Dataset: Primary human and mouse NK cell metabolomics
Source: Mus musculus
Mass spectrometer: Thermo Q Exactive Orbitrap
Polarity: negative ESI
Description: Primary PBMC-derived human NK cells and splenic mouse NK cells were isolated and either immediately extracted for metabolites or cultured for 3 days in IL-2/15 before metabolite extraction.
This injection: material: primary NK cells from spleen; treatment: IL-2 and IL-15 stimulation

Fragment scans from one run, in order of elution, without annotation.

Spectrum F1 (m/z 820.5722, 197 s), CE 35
high, over 30%	125.0001; 255.2341; 281.2497
mid, 10 to 30%	75.8878; 91.0793; 110.8948; 199.2315; 210.9496; 392.7516; 464.5420

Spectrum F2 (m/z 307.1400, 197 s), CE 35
high, over 30%	61.9528; 87.0078; 104.8803; 122.0897; 143.0705; 167.9412; 183.1025; 289.1317

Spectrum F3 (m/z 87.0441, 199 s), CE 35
high, over 30%	87.0441
low, up to 10%	53.9080; 61.0747; 70.9493

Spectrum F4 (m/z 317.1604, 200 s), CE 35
high, over 30%	51.6288; 53.2954; 66.5649; 87.0076; 91.0782; 163.4953; 262.3354

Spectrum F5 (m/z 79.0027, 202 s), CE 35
high, over 30%	60.9920

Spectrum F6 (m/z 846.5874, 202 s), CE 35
high, over 30%	91.0747; 91.0806; 164.9211; 281.2489
mid, 10 to 30%	84.0720; 291.1214; 329.2581; 430.1752; 520.4141; 530.7039; 595.1820

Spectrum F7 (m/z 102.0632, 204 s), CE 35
high, over 30%	60.9920; 102.0631

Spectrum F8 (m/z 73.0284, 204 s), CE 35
high, over 30%	73.0284
low, up to 10%	51.6055; 60.9192; 63.0853; 65.9508

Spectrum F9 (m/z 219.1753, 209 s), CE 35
high, over 30%	219.1754
low, up to 10%	57.0335; 91.0778; 201.1152

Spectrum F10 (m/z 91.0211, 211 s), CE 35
high, over 30%	74.9897
mid, 10 to 30%	75.9612; 91.0211

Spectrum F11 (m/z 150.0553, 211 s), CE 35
high, over 30%	107.0366; 150.0555
mid, 10 to 30%	61.9006; 80.9645; 84.9046; 91.0780; 136.0152

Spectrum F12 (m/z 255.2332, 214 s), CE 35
high, over 30%	255.2333
low, up to 10%	72.9006; 208.7750

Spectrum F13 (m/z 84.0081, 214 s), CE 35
high, over 30%	58.8735; 84.0078

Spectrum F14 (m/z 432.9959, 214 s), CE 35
high, over 30%	60.9920
low, up to 10%	91.0784

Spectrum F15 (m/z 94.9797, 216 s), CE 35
high, over 30%	76.9689; 94.9796

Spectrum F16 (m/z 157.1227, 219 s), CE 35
high, over 30%	157.1228
low, up to 10%	59.0130; 87.0072; 95.0490; 113.0601

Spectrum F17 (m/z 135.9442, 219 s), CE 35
high, over 30%	109.9411; 135.9442

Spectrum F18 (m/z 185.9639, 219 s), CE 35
high, over 30%	58.0551; 60.9919; 61.9953; 91.0768; 112.0033; 125.0965; 127.1551

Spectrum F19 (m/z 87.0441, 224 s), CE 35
high, over 30%	87.0441
low, up to 10%	55.4350; 71.2197; 71.3839

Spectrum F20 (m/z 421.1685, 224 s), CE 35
high, over 30%	166.0536
mid, 10 to 30%	91.0792
low, up to 10%	68.9480; 91.0740; 101.9932; 109.0335; 172.0557; 198.9028; 246.7461

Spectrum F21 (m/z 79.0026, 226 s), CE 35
high, over 30%	60.9920

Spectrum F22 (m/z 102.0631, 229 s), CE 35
high, over 30%	60.9920; 102.0631
low, up to 10%	73.0285

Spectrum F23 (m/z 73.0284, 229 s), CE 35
high, over 30%	73.0284
low, up to 10%	56.6900; 66.3694

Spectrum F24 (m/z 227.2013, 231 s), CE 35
high, over 30%	227.2018
low, up to 10%	73.0287; 84.0629; 91.0813; 97.0650; 165.0929

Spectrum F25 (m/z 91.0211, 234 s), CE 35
high, over 30%	74.9897
mid, 10 to 30%	75.9612; 91.0210

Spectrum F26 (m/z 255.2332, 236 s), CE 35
high, over 30%	255.2332
low, up to 10%	57.0331; 91.0770; 130.8363

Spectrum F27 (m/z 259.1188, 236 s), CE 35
high, over 30%	87.0078; 163.4791; 196.7246
mid, 10 to 30%	50.3937; 54.3448; 55.5786; 58.2816; 61.1015; 64.1503; 65.4604; 91.0799

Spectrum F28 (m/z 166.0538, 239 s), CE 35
high, over 30%	79.9563; 166.0538
low, up to 10%	68.9947; 80.9641

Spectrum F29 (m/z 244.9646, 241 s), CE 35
high, over 30%	57.0335; 60.9919; 82.9147; 87.0081; 109.0045

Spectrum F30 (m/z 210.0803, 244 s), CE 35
high, over 30%	166.0539
low, up to 10%	79.9562
